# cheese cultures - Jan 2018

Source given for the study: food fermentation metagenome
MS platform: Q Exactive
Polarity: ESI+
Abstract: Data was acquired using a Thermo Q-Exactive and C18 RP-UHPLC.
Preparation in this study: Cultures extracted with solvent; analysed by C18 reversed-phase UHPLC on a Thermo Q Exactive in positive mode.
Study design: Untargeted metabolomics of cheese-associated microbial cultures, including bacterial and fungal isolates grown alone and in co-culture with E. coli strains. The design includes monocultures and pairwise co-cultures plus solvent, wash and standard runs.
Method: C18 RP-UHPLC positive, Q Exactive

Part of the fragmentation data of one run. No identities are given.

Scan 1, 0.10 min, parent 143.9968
56.9652 [74]
60.9868 [17]
62.9295 [12]
70.0128 [77]
71.9521 [13]
78.9973 [27]
79.0180 [497]
84.9597 [999]
88.0231 [297]
97.0075 [127]
97.0284 [12]
102.0128 [36]
102.9702 [200]
104.0084 [20]
120.0235 [390]
120.9807 [81]
121.0270 [12]
121.9660 [62]
122.0191 [745]
125.9862 [18]
143.9964 [19]

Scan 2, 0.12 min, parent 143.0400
56.9426 [10]
56.9652 [22]
60.9868 [19]
70.0128 [17]
71.9521 [12]
72.9373 [39]
78.9971 [42]
79.0180 [109]
84.9598 [945]
88.0232 [76]
90.9475 [13]
97.0076 [186]
102.0129 [74]
102.0218 [11]
102.9702 [176]
113.9638 [26]
118.9671 [13]
120.0235 [999]
120.9806 [57]
121.0270 [14]
125.9860 [17]
143.0396 [26]

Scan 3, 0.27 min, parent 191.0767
62.9821 [40]
128.0191 [11]
173.0297 [160]
174.0138 [15]
174.0330 [6]
174.9972 [9]
191.0765 [999]

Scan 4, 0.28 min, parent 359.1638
173.0297 [31]
191.0402 [999]
191.0762 [110]
192.0438 [42]
214.0062 [113]

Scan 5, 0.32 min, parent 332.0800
56.9653 [22]
124.0068 [53]
140.0020 [60]
142.0176 [369]
143.0208 [25]
157.0289 [59]
158.0128 [55]
159.0447 [46]
160.0281 [200]
167.9969 [13]
185.0230 [106]
186.0071 [119]
203.0338 [999]
203.0707 [52]
204.0182 [425]
204.0370 [59]
221.0446 [415]
221.0805 [30]
222.0287 [320]
226.0501 [33]
269.0443 [12]
296.0556 [22]
304.9969 [14]
313.0823 [81]
313.1152 [13]
314.0643 [192]
315.0476 [101]
332.0763 [150]

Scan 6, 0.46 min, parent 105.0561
56.0500 [476]
57.0533 [50]
58.0656 [32]
58.9955 [13]
61.0111 [999]
62.0104 [26]
62.0144 [64]
63.0068 [104]
87.0040 [25]

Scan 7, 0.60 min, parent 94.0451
53.0390 [23]
56.9653 [15]
58.9982 [11]
62.0240 [21]
64.9551 [16]
71.0294 [999]
72.0282 [88]
80.0345 [235]
82.0136 [12]

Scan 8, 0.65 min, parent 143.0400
56.9652 [40]
60.9581 [11]
60.9868 [16]
70.0128 [76]
71.9522 [10]
72.9375 [30]
78.9973 [42]
79.0180 [441]
84.9598 [900]
88.0232 [232]
90.9476 [19]
97.0076 [187]
97.0284 [13]
102.0130 [80]
102.0216 [11]
102.9702 [181]
113.9638 [24]
118.9681 [17]
120.0236 [999]
120.9808 [62]
121.0274 [20]
125.9862 [20]
143.0395 [30]

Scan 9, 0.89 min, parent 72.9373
52.2601 [10]
53.0390 [25]
55.0183 [12]
55.0547 [999]
55.9348 [158]
56.0499 [19]
56.0580 [55]
57.0578 [267]
58.8045 [11]
65.3615 [11]
65.4788 [10]
72.9374 [949]

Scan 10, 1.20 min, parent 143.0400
56.9426 [14]
56.9653 [41]
60.9869 [27]
70.0129 [35]
72.9374 [43]
78.9971 [46]
79.0180 [252]
84.9598 [999]
88.0231 [134]
90.9478 [18]
97.0076 [186]
97.0284 [12]
102.0130 [80]
102.0218 [10]
102.9702 [194]
113.9634 [32]
114.9647 [12]
118.9685 [17]
120.0235 [985]
120.9807 [57]
121.0269 [13]
125.9859 [20]
131.9742 [14]
143.0392 [28]

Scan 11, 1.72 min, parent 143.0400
56.9426 [18]
56.9652 [36]
60.9868 [15]
70.0128 [54]
72.9374 [47]
73.9377 [13]
78.9971 [40]
79.0180 [277]
84.9598 [999]
88.0231 [160]
90.9478 [24]
97.0075 [173]
102.0130 [78]
102.0218 [14]
102.9702 [188]
113.9636 [40]
116.9718 [10]
118.9671 [16]
120.0235 [919]
120.9806 [76]
121.0273 [13]
125.9864 [14]
131.9741 [15]
143.0393 [25]

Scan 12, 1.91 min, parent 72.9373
53.0390 [26]
55.0184 [10]
55.0547 [989]
55.9348 [151]
56.0500 [12]
56.0580 [59]
57.0578 [235]
60.5202 [12]
61.0109 [10]
72.9374 [999]

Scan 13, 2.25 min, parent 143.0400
56.9427 [17]
56.9653 [37]
60.9868 [13]
70.0128 [43]
72.9374 [49]
78.9972 [39]
79.0180 [327]
84.9598 [999]
88.0232 [183]
90.9476 [20]
97.0076 [158]
102.0130 [67]
102.9702 [187]
113.9636 [34]
114.9660 [13]
116.9719 [12]
118.9669 [17]
120.0236 [851]
120.9807 [64]
121.0271 [15]
125.9864 [16]
131.9742 [14]
143.0394 [25]

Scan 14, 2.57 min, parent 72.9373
53.0391 [20]
55.0183 [18]
55.0547 [910]
55.9348 [158]
56.0500 [16]
56.0581 [44]
57.0578 [231]
60.9581 [11]
61.0110 [39]
62.9901 [17]
65.7980 [10]
72.9374 [999]

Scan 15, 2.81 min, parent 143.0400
56.9427 [15]
56.9653 [40]
60.9869 [16]
70.0129 [49]
72.9374 [46]
78.9971 [39]
79.0180 [329]
84.9598 [999]
88.0232 [202]
90.9476 [28]
97.0076 [172]
102.0130 [65]
102.9702 [206]
113.9636 [30]
114.9651 [12]
118.9672 [19]
120.0236 [912]
120.9808 [77]
125.9859 [18]
131.9741 [18]
143.0393 [31]

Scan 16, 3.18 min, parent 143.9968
56.9653 [24]
60.9868 [19]
62.9294 [14]
71.9522 [12]
78.9971 [41]
79.0180 [58]
84.9598 [997]
88.0232 [25]
97.0076 [169]
102.0129 [42]
102.9702 [201]
104.0085 [28]
116.9722 [10]
120.0235 [457]
120.9807 [66]
121.0272 [18]
121.9660 [98]
122.0191 [999]
125.9860 [18]
143.9967 [18]

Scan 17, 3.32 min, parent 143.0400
56.9653 [54]
60.9580 [21]
60.9868 [18]
70.0129 [85]
72.9375 [25]
78.9971 [45]
79.0180 [560]
84.9598 [833]
88.0232 [293]
97.0076 [195]
97.0284 [13]
102.0129 [81]
102.0216 [10]
102.9702 [168]
113.9637 [13]
118.9678 [16]
120.0236 [999]
120.9807 [58]
121.0273 [16]
125.9862 [15]
143.0400 [27]

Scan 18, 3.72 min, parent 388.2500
89.0598 [999]
133.0858 [818]
144.1431 [44]
177.1122 [220]
185.8005 [50]
225.8623 [42]
265.2603 [43]
304.8248 [49]
310.0195 [46]
371.2299 [91]

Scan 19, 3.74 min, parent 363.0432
125.9512 [32]
180.0452 [38]
198.0547 [38]
208.0390 [259]
226.0497 [57]
232.9284 [48]
317.0359 [49]
323.0543 [80]
335.0484 [313]
353.0589 [999]
354.0635 [50]
363.0439 [490]

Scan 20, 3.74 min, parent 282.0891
68.0498 [63]
81.0449 [13]
92.0494 [50]
94.0653 [17]
95.0601 [23]
108.0443 [329]
109.0477 [83]
110.0502 [17]
110.0600 [16]
122.0713 [44]
124.0869 [632]
125.0907 [140]
126.0944 [25]
156.0115 [26]
157.0150 [54]
158.0067 [446]
159.0102 [57]
176.0174 [19]
188.0284 [19]
204.0439 [70]
205.0470 [119]
206.0388 [999]
207.0424 [159]
208.0418 [14]
213.1134 [65]
214.1161 [22]
215.1187 [13]
282.0896 [278]

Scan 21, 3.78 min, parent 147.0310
55.9348 [31]
64.9275 [34]
64.9549 [31]
78.9971 [27]
88.9526 [146]
88.9685 [26]
90.9478 [17]
97.0077 [286]
105.9538 [85]
106.9635 [17]
120.0235 [136]
122.0191 [240]
123.0224 [141]
123.9643 [532]
124.0149 [999]
128.9507 [268]
130.0079 [131]
142.0255 [151]
147.0310 [75]

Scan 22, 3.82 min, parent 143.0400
56.9653 [81]
60.9581 [43]
60.9868 [19]
70.0128 [171]
78.9971 [46]
79.0180 [949]
84.9598 [600]
88.0232 [503]
97.0076 [188]
97.0284 [19]
102.0129 [90]
102.9702 [112]
120.0235 [999]
120.9807 [50]
121.0269 [16]
125.9862 [11]
143.0394 [33]

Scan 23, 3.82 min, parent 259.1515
84.9598 [15]
97.0396 [113]
120.8480 [15]
167.1177 [154]
172.9410 [16]
225.1684 [16]
259.1512 [999]

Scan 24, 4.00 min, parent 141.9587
56.9427 [34]
56.9652 [80]
58.9611 [20]
59.9306 [15]
60.0448 [37]
60.9581 [62]
60.9868 [22]
70.0128 [185]
72.9373 [112]
74.0967 [14]
75.0998 [28]
78.9972 [42]
79.0180 [999]
88.0232 [621]
90.9475 [51]
97.0076 [178]
97.0282 [30]
100.0243 [61]
101.0253 [16]
102.0128 [74]
113.9636 [91]
117.9657 [12]
118.0346 [26]
118.9679 [95]
120.0235 [973]
131.9745 [43]

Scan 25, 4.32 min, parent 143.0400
56.9653 [89]
60.9581 [47]
60.9868 [16]
61.0074 [12]
70.0128 [177]
78.9972 [37]
79.0180 [999]
84.9598 [386]
88.0232 [523]
97.0076 [132]
97.0285 [21]
102.0130 [56]
102.0339 [14]
102.9702 [78]
120.0236 [704]
120.9809 [30]
121.0271 [11]
125.9862 [11]
143.0397 [26]

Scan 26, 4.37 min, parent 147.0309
64.9276 [84]
64.9551 [73]
78.9972 [31]
79.9789 [15]
88.9527 [118]
88.9686 [17]
97.0077 [219]
104.9073 [17]
105.9537 [54]
111.9952 [17]
120.0235 [81]
122.0192 [246]
123.0227 [124]
123.9644 [537]
124.0149 [999]
128.9508 [98]
130.0078 [62]
130.0288 [22]
142.0256 [91]
147.0315 [61]

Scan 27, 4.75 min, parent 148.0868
64.9381 [31]
66.9683 [29]
71.9523 [34]
88.9527 [245]
89.9398 [69]
97.0075 [333]
106.9630 [45]
107.9504 [133]
114.8729 [28]
120.0237 [57]
121.0283 [56]
124.0148 [49]
125.9612 [239]
130.0083 [52]
130.0283 [41]
130.9666 [275]
148.0866 [999]

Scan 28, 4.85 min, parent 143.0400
56.9653 [94]
60.9581 [33]
61.0077 [10]
70.0128 [193]
78.9971 [13]
79.0180 [999]
84.9598 [151]
88.0232 [480]
91.0277 [15]
97.0076 [57]
97.0284 [19]
102.0130 [26]
102.0339 [17]
102.9702 [29]
120.0236 [310]
143.0396 [15]

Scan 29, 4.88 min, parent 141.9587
56.9652 [84]
58.9611 [16]
60.0448 [16]
60.9581 [47]
61.0076 [12]
70.0128 [176]
72.9374 [16]
75.0999 [11]
78.9971 [12]
79.0180 [999]
88.0232 [560]
97.0076 [57]
97.0284 [19]
100.0242 [24]
102.0130 [30]
102.0337 [15]
113.9635 [19]
118.9676 [39]
120.0235 [358]

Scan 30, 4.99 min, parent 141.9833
56.9652 [112]
60.9581 [39]
60.9867 [19]
62.9294 [21]
70.0128 [183]
78.9973 [31]
79.0180 [853]
80.0161 [12]
81.0145 [17]
84.9597 [394]
88.0231 [417]
90.0196 [13]
91.0278 [13]
97.0075 [132]
97.0282 [24]
102.0127 [28]
102.0338 [14]
102.9702 [71]
103.9554 [13]
104.0083 [28]
120.0235 [364]
120.9807 [29]
121.9661 [112]
122.0191 [999]

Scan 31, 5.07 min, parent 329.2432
83.0867 [53]
89.9000 [61]
90.9767 [275]
117.0196 [58]
181.8615 [56]
211.1443 [65]
220.9353 [116]
326.2122 [62]
329.2436 [999]

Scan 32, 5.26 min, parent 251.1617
84.9599 [115]
140.8292 [67]
232.9281 [81]
251.1616 [999]

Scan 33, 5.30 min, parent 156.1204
56.9652 [231]
72.9374 [81]
73.9377 [28]
74.0967 [44]
74.9377 [140]
75.0263 [24]
77.0419 [92]
87.0625 [58]
90.9476 [25]
92.9479 [50]
93.0367 [65]
97.9912 [78]
105.0730 [999]
106.0722 [22]
106.0771 [19]
113.9638 [63]
114.9655 [58]
115.0939 [21]
115.9640 [458]
116.0016 [36]
121.0678 [32]
123.0836 [19]
128.0888 [58]
130.0627 [24]
131.9742 [28]
132.9763 [29]
133.1042 [256]
133.9745 [140]

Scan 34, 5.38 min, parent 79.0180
52.0188 [10]
53.0027 [18]
53.0390 [9]
56.9652 [218]
60.0447 [13]
61.0110 [232]
62.0188 [51]
62.9903 [36]
63.9981 [770]
67.5103 [38]
79.0214 [999]

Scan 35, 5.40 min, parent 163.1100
80.9452 [54]
82.0139 [163]
100.0243 [999]
105.0335 [11]
116.9661 [61]
117.0699 [35]
118.0349 [402]
121.0647 [32]
121.9575 [29]
122.0711 [14]
123.0404 [100]
123.0802 [52]
135.0805 [25]
135.1171 [26]
139.9821 [185]
140.0297 [256]
140.9719 [27]
141.0251 [12]
141.0512 [38]
145.0401 [10]
145.0647 [38]
163.1117 [206]

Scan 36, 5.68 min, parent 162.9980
54.8906 [11]
76.9194 [10]
80.9304 [15]
80.9453 [46]
82.0139 [162]
84.9595 [67]
100.0243 [999]
105.0332 [50]
113.9635 [24]
116.9661 [93]
118.0349 [398]
121.0645 [27]
121.9567 [66]
122.0190 [18]
123.0405 [95]
123.0789 [24]
136.0866 [20]
138.0341 [47]
139.9820 [306]
140.0297 [439]
140.9720 [45]
141.0506 [24]
145.0387 [20]
145.0644 [12]

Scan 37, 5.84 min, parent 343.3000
57.0704 [18]
57.9881 [12]
84.9599 [55]
95.0854 [23]
96.9763 [14]
159.0651 [124]
165.0699 [14]
183.1732 [16]
219.7747 [18]
238.8720 [17]
240.2320 [999]
241.2357 [114]
256.8811 [23]

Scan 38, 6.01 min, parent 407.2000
90.9765 [295]
97.9581 [49]
145.0751 [64]
220.9352 [119]
224.9368 [58]
407.2041 [999]

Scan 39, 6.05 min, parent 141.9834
56.9653 [88]
58.9612 [11]
59.9307 [18]
60.0448 [11]
60.9581 [31]
61.0075 [11]
70.0128 [199]
72.9374 [16]
79.0180 [999]
88.0232 [470]
97.0077 [13]
97.0284 [20]
102.0339 [16]
113.9637 [19]
116.9718 [11]
118.9674 [87]
120.0236 [80]
141.9834 [12]

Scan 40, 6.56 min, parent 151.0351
70.9421 [620]
70.9581 [482]
71.9405 [292]
71.9521 [785]
78.9992 [71]
88.0043 [975]
88.9525 [198]
88.9685 [222]
89.0020 [669]
97.0095 [580]
98.0072 [359]
100.0141 [243]
101.0112 [208]
111.0202 [351]
111.0672 [103]
111.9683 [999]
111.9842 [225]
112.0178 [338]
112.9665 [319]
113.9636 [74]
115.9640 [246]
117.9594 [181]
129.9791 [423]
130.9771 [133]
133.9747 [134]
135.9701 [97]
138.9801 [102]
140.9751 [70]

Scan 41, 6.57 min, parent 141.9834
56.9653 [88]
59.9306 [12]
60.9581 [20]
61.0075 [11]
70.0129 [195]
79.0180 [999]
88.0232 [482]
97.0284 [19]
102.0339 [20]
116.9718 [11]
118.9674 [100]
120.0235 [31]
141.9833 [10]

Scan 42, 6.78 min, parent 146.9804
64.9276 [173]
64.9550 [37]
83.0130 [54]
92.0180 [33]
102.9897 [11]
104.9078 [11]
105.9538 [108]
121.9664 [24]
122.0193 [45]
123.0227 [29]
123.9644 [999]
124.0149 [327]
124.9680 [24]
142.0256 [34]
146.9801 [93]

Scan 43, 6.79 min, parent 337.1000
58.0090 [14]
80.9480 [25]
214.9168 [24]
232.9285 [165]
250.9386 [106]
255.9456 [20]
337.1042 [999]

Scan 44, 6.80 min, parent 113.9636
59.0608 [26]
62.0241 [52]
71.0294 [999]
72.0810 [13]
72.9374 [231]
78.0372 [13]
80.0345 [186]
82.0139 [15]
83.0379 [12]
90.0008 [13]
90.9477 [80]
91.0013 [23]
91.0574 [12]
94.0452 [21]
100.0244 [51]
108.9583 [15]
113.9638 [38]

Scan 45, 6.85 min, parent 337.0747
66.9292 [49]
80.9479 [71]
84.9598 [104]
204.9341 [72]
214.9162 [72]
232.9280 [479]
250.9382 [346]
317.3812 [66]
337.0716 [999]

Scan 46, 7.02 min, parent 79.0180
52.0187 [23]
53.0027 [25]
56.9653 [8]
61.0110 [287]
62.0189 [57]
62.9903 [24]
63.9981 [771]
79.0214 [999]

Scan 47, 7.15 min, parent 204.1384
68.1011 [8]
72.9373 [50]
90.9476 [7]
112.9671 [11]
113.9636 [654]
121.9569 [16]
122.0713 [11]
131.9742 [288]
139.9677 [11]
139.9822 [27]
154.9901 [84]
163.0505 [10]
163.0859 [7]
163.0978 [42]
188.1047 [8]
189.1150 [38]
204.1384 [999]

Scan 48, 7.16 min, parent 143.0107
60.9581 [29]
62.9295 [182]
72.0093 [28]
79.0181 [24]
80.0160 [40]
81.0145 [262]
84.9598 [41]
85.0397 [12]
89.0212 [22]
90.0196 [138]
97.0075 [29]
103.9556 [109]
104.0085 [14]
120.9650 [26]
121.9662 [999]
122.0192 [516]

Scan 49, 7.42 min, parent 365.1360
70.0531 [20]
72.0838 [17]
82.9015 [20]
188.9190 [42]
206.9290 [110]
224.9399 [39]
324.1870 [26]
365.1358 [999]

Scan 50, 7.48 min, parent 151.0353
70.9421 [117]
70.9581 [184]
71.9406 [123]
71.9521 [246]
78.9988 [63]
88.0042 [999]
88.9684 [79]
89.0019 [744]
90.0005 [76]
97.0095 [599]
98.0072 [381]
100.0142 [291]
101.0112 [168]
109.0200 [50]
110.0714 [68]
111.0201 [471]
111.0666 [66]
111.9683 [214]
111.9841 [99]
112.0179 [363]
112.9666 [154]
115.9640 [250]
117.9594 [158]
129.9790 [80]
133.9745 [145]
135.9701 [100]
138.9802 [82]
140.9753 [62]

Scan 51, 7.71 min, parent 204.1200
72.9373 [75]
90.9478 [29]
112.9667 [41]
113.9637 [999]
121.9566 [49]
122.0715 [27]
130.9772 [15]
131.9742 [408]
139.9674 [12]
146.0712 [12]
154.9901 [156]
163.0501 [11]
163.0981 [33]
187.0983 [38]
